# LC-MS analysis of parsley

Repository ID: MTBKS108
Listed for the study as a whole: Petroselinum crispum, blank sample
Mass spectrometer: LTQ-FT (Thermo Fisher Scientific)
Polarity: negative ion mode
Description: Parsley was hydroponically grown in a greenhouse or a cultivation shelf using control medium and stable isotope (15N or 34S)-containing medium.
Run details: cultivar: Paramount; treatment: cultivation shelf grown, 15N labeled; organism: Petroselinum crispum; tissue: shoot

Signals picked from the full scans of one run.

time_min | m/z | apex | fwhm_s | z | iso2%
29.15 | 647.240 | 1.2e6 | 12 | 1 | 3
29.15 | 653.229 | 5.6e5 | 14 | 1 | 4
29.15 | 727.230 | 2.9e5 | 12 | 1 | 6
29.19 | 657.260 | 5.4e5 | 11 | 1 | 5
29.19 | 399.151 | 2.4e5 | 16 | 1 | 2
29.34 | 513.182 | 2.0e5 | 13 | 1 | 2
29.56 | 409.171 | 1.2e6 | 14 | 1 | 1
29.56 | 673.292 | 2.6e5 | 11 | 1 | 5
29.67 | 513.182 | 1.8e5 | 11 | 1 | -
29.78 | 477.124 | 5.2e5 | 15 | 1 | 2
29.78 | 431.119 | 4.4e5 | 15 | 1 | 1
29.78 | 863.246 | 1.4e5 | 11 | 1 | 11
29.82 | 741.245 | 1.2e5 | 17 | 1 | 7
29.89 | 309.119 | 1.2e5 | 15 | 1 | -
30.14 | 477.125 | 4.6e5 | 15 | 1 | 1
30.14 | 431.119 | 4.5e5 | 17 | 1 | 2
30.14 | 863.246 | 1.4e5 | 13 | 1 | 11
30.32 | 433.098 | 2.0e5 | 17 | 1 | 2
30.39 | 475.145 | 3.1e5 | 14 | 1 | 2
30.42 | 395.192 | 1.3e5 | 12 | 1 | -
30.46 | 409.171 | 1.7e5 | 14 | - | -
30.63 | 411.150 | 2.8e6 | 15 | - | -
30.63 | 823.307 | 1.3e6 | 11 | 1 | 7
30.71 | 457.193 | 1.2e5 | 13 | 1 | -
30.74 | 475.146 | 1.8e5 | 13 | 1 | -
30.80 | 433.099 | 1.5e5 | 14 | 1 | 3
30.84 | 341.145 | 3.0e5 | 16 | 1 | 2
30.94 | 411.150 | 2.7e6 | 11 | 1 | -
30.94 | 823.306 | 1.3e6 | 10 | 1 | 7
31.01 | 839.339 | 1.3e5 | 13 | 1 | 10
31.05 | 473.187 | 2.1e5 | 13 | 1 | 3
32.02 | 391.160 | 1.1e6 | 16 | 1 | 1
32.32 | 501.125 | 1.2e5 | 14 | 1 | -
32.39 | 423.151 | 2.3e5 | 30 | 1 | 2
32.70 | 263.114 | 2.6e5 | 9 | 1 | -
32.70 | 731.261 | 1.9e5 | 12 | 1 | 7
32.78 | 615.213 | 3.8e6 | 14 | 1 | 4
32.78 | 675.271 | 3.7e5 | 12 | 1 | 5
32.78 | 307.103 | 2.0e5 | 32 | - | -
32.82 | 263.114 | 2.8e5 | 27 | 1 | -
33.00 | 645.261 | 2.6e5 | 22 | 1 | 4
33.03 | 739.265 | 1.4e6 | 16 | 1 | 6
33.30 | 431.155 | 7.5e5 | 16 | 1 | 2
33.30 | 477.161 | 6.4e5 | 13 | 1 | 2
33.34 | 345.119 | 1.3e5 | 18 | 1 | -
33.70 | 449.166 | 3.3e5 | 28 | 1 | 2
33.73 | 527.234 | 5.7e5 | 18 | 1 | 2
33.91 | 445.135 | 1.6e6 | 28 | 1 | 1
33.91 | 891.277 | 4.9e5 | 13 | - | -
33.91 | 1057.306 | 1.6e5 | 21 | 1 | 20
34.02 | 611.161 | 1.4e6 | 26 | 1 | 4
34.05 | 653.229 | 2.8e5 | 11 | 1 | 3
34.11 | 503.141 | 2.3e5 | 26 | - | -
34.14 | 903.278 | 2.3e5 | 11 | - | -
34.17 | 892.280 | 1.7e5 | 11 | 1 | 7
34.20 | 813.301 | 3.1e6 | 17 | 1 | 7
34.20 | 881.329 | 1.6e5 | 15 | 1 | 14
34.23 | 481.193 | 1.8e5 | 19 | 1 | -
34.27 | 803.355 | 2.3e5 | 25 | 1 | 9
34.33 | 413.166 | 7.4e6 | 19 | 1 | 1
34.33 | 367.161 | 1.8e6 | 18 | 1 | 1
34.33 | 817.334 | 2.5e5 | 16 | 1 | 11
34.33 | 781.334 | 1.9e5 | 14 | 1 | 7
34.33 | 501.183 | 1.3e5 | 32 | 1 | -
34.33 | 887.303 | 1.2e5 | 12 | 1 | -
34.40 | 675.271 | 2.6e5 | 12 | 1 | -
34.50 | 667.245 | 3.5e5 | 14 | 1 | 6
34.57 | 299.077 | 4.3e5 | 8 | 1 | 2
34.57 | 539.235 | 1.2e5 | 16 | 1 | -
34.63 | 599.161 | 4.4e5 | 14 | 1 | 4
34.83 | 417.103 | 1.5e6 | 12 | 1 | 2
34.83 | 741.245 | 1.9e5 | 12 | 1 | 8
34.83 | 835.215 | 1.5e5 | 8 | 1 | 8
34.87 | 323.134 | 8.8e5 | 18 | 1 | 1
34.87 | 647.276 | 5.4e5 | 16 | 1 | 4
34.91 | 623.219 | 8.3e5 | 24 | 1 | 4
34.94 | 687.286 | 2.0e5 | 12 | 1 | 5
34.94 | 711.344 | 1.5e5 | 14 | 1 | 6
34.98 | 433.208 | 6.3e5 | 14 | 1 | 2
35.16 | 517.120 | 2.3e5 | 13 | 1 | 2
35.30 | 433.135 | 1.6e5 | 17 | 1 | -
35.42 | 595.166 | 2.5e5 | 22 | 1 | 5
35.55 | 673.292 | 1.5e5 | 14 | 1 | 7
35.59 | 425.166 | 9.6e5 | 19 | 1 | 2
35.59 | 379.161 | 2.7e5 | 15 | 1 | 2
35.59 | 455.177 | 1.6e5 | 21 | 1 | 2
35.62 | 863.376 | 1.2e5 | 19 | 1 | 10
35.83 | 529.250 | 1.2e5 | 16 | 1 | -
35.90 | 457.135 | 5.7e5 | 26 | 1 | 2
35.90 | 783.235 | 2.0e5 | 26 | 1 | 9
35.94 | 652.196 | 8.8e5 | 28 | - | -
35.94 | 325.093 | 8.5e5 | 30 | - | -
35.94 | 977.294 | 1.8e5 | 24 | 1 | 17
36.04 | 785.288 | 1.3e5 | 16 | 1 | 11
36.07 | 941.351 | 2.5e5 | 24 | 1 | 14
36.07 | 751.267 | 1.3e5 | 20 | 1 | 10
36.17 | 651.192 | 3.2e6 | 28 | - | -
36.17 | 371.098 | 4.6e5 | 32 | - | -
36.17 | 705.261 | 1.5e5 | 30 | 1 | 10
36.17 | 653.199 | 1.4e5 | 28 | 1 | -
36.17 | 647.219 | 1.4e5 | 26 | 1 | -
36.23 | 809.308 | 1.1e6 | 28 | 1 | 9
36.23 | 609.146 | 7.3e5 | 18 | 1 | 4
36.23 | 935.247 | 4.1e5 | 13 | 1 | 12
36.23 | 713.230 | 3.4e5 | 15 | 1 | 7
36.26 | 497.151 | 3.9e5 | 24 | 1 | -
36.26 | 1093.363 | 2.4e5 | 18 | 1 | 15
36.26 | 981.368 | 1.2e5 | 12 | 1 | 13
36.30 | 483.208 | 2.1e6 | 39 | 1 | 1
36.30 | 871.345 | 3.3e5 | 13 | 1 | 9
36.30 | 967.424 | 3.3e5 | 24 | 1 | 14
36.33 | 433.135 | 1.5e5 | 15 | 1 | -
36.33 | 387.130 | 1.2e5 | 16 | 1 | -
36.42 | 815.204 | 1.4e5 | 12 | 1 | 11
36.50 | 497.187 | 4.9e5 | 16 | 1 | 2
36.50 | 487.172 | 2.2e5 | 13 | 1 | 2
36.64 | 373.150 | 2.5e5 | 15 | 1 | -
36.67 | 685.161 | 1.2e6 | 15 | 1 | 5
36.67 | 639.156 | 6.8e5 | 15 | 1 | 5
36.88 | 531.172 | 1.3e5 | 22 | - | -
36.91 | 593.150 | 3.2e6 | 17 | 1 | 3
37.02 | 785.192 | 6.4e5 | 14 | 1 | 8
37.05 | 507.208 | 7.6e5 | 39 | 1 | 2
37.05 | 353.088 | 1.2e5 | 32 | - | -
37.13 | 755.240 | 1.8e5 | 15 | 1 | 7
37.16 | 461.203 | 1.2e5 | 37 | 1 | -
37.27 | 535.167 | 1.6e5 | 22 | 1 | 4
37.27 | 763.248 | 1.5e5 | 16 | 1 | 10
37.27 | 837.340 | 1.3e5 | 16 | 1 | 14
37.30 | 447.150 | 5.6e6 | 18 | 1 | 1
37.30 | 401.145 | 2.0e6 | 16 | 1 | 1
37.30 | 849.303 | 2.4e5 | 13 | 1 | 11
37.37 | 565.250 | 6.9e5 | 16 | 1 | 3
37.41 | 727.244 | 7.4e5 | 13 | 1 | 6
37.65 | 509.224 | 4.1e5 | 22 | 1 | -
37.68 | 563.234 | 6.9e5 | 15 | 1 | 3
37.68 | 517.229 | 1.5e5 | 13 | 1 | -
37.75 | 695.145 | 4.1e6 | 18 | 1 | 5
37.75 | 485.224 | 9.8e5 | 15 | 1 | 1
37.75 | 1135.375 | 3.2e5 | 11 | 1 | 18
37.75 | 651.157 | 2.8e5 | 18 | - | -
37.75 | 439.218 | 2.0e5 | 15 | 1 | -
37.75 | 695.647 | 1.2e5 | 15 | 1 | -
37.78 | 765.319 | 3.0e5 | 11 | 1 | 7
37.78 | 1021.248 | 2.4e5 | 18 | 1 | 19
37.84 | 439.182 | 2.3e5 | 13 | 1 | -
37.84 | 829.220 | 2.1e5 | 13 | 1 | 11
37.84 | 437.166 | 1.6e5 | 19 | 1 | -
37.86 | 325.093 | 3.2e5 | 19 | 1 | -
37.86 | 651.193 | 1.8e5 | 15 | 1 | 8
37.86 | 771.199 | 1.2e5 | 15 | 1 | 7
38.11 | 519.115 | 1.9e5 | 20 | 1 | -
38.14 | 681.167 | 3.5e5 | 19 | 1 | 6
38.18 | 725.156 | 7.7e6 | 19 | 1 | 7
38.18 | 511.240 | 1.4e5 | 13 | 1 | -
38.21 | 583.203 | 8.4e5 | 24 | 1 | 4
38.21 | 1451.324 | 1.7e5 | 15 | 1 | 31
38.25 | 433.208 | 4.8e5 | 19 | 1 | 1
38.25 | 1165.385 | 2.3e5 | 15 | 1 | 21
38.28 | 769.198 | 2.1e5 | 13 | 1 | 9
38.30 | 439.218 | 2.9e5 | 18 | 1 | -
38.33 | 485.224 | 1.4e6 | 18 | 1 | 2
38.36 | 661.274 | 4.2e5 | 14 | 1 | 4
38.36 | 767.334 | 1.2e5 | 16 | 1 | 6
38.42 | 509.224 | 1.9e5 | 14 | 1 | 3
38.45 | 221.049 | 1.2e5 | 31 | 1 | 6
38.54 | 327.108 | 1.3e5 | 22 | 1 | -
38.61 | 377.181 | 4.8e5 | 15 | 1 | 1
38.64 | 799.208 | 1.1e6 | 13 | 1 | 9
38.64 | 1021.266 | 2.7e5 | 11 | 1 | 16
38.70 | 457.192 | 3.3e5 | 13 | 1 | 2
38.88 | 427.182 | 7.8e5 | 17 | 1 | 1
38.88 | 883.417 | 2.0e5 | 13 | 1 | 12
38.88 | 769.198 | 1.5e5 | 13 | 1 | 11
38.91 | 431.192 | 2.0e6 | 15 | 1 | 1
38.91 | 381.177 | 2.5e5 | 17 | 1 | -
38.91 | 1077.332 | 2.2e5 | 14 | 1 | 20
38.91 | 531.135 | 2.1e5 | 27 | 1 | -
38.94 | 507.208 | 6.3e5 | 23 | 1 | 2
38.94 | 1081.342 | 3.7e5 | 12 | 1 | 15
39.01 | 695.145 | 9.8e5 | 14 | 1 | 5
39.01 | 651.156 | 3.9e5 | 16 | 1 | 5
39.08 | 629.245 | 2.1e5 | 16 | 1 | -
39.25 | 499.159 | 1.5e5 | 22 | 1 | -
39.28 | 725.156 | 3.0e5 | 16 | 1 | 6
39.48 | 433.208 | 3.1e5 | 13 | 1 | -
39.61 | 505.193 | 1.6e5 | 20 | 1 | -
39.64 | 427.182 | 5.3e5 | 14 | 1 | 1
39.64 | 381.177 | 2.0e5 | 14 | 1 | -
39.68 | 509.223 | 1.6e6 | 14 | 1 | 2
39.68 | 463.219 | 2.3e5 | 14 | 1 | -
39.68 | 725.156 | 2.2e5 | 17 | - | -
39.71 | 569.209 | 2.2e5 | 31 | 1 | 4
39.78 | 553.193 | 1.3e5 | 17 | 1 | 4
39.87 | 497.224 | 5.2e5 | 17 | 1 | 2
39.90 | 543.135 | 3.9e5 | 25 | 1 | 2
39.93 | 365.182 | 2.5e5 | 17 | 1 | -
40.06 | 549.182 | 4.0e5 | 13 | 1 | 2
40.12 | 509.224 | 5.1e5 | 17 | 1 | 2
40.19 | 361.150 | 3.6e5 | 16 | 1 | -
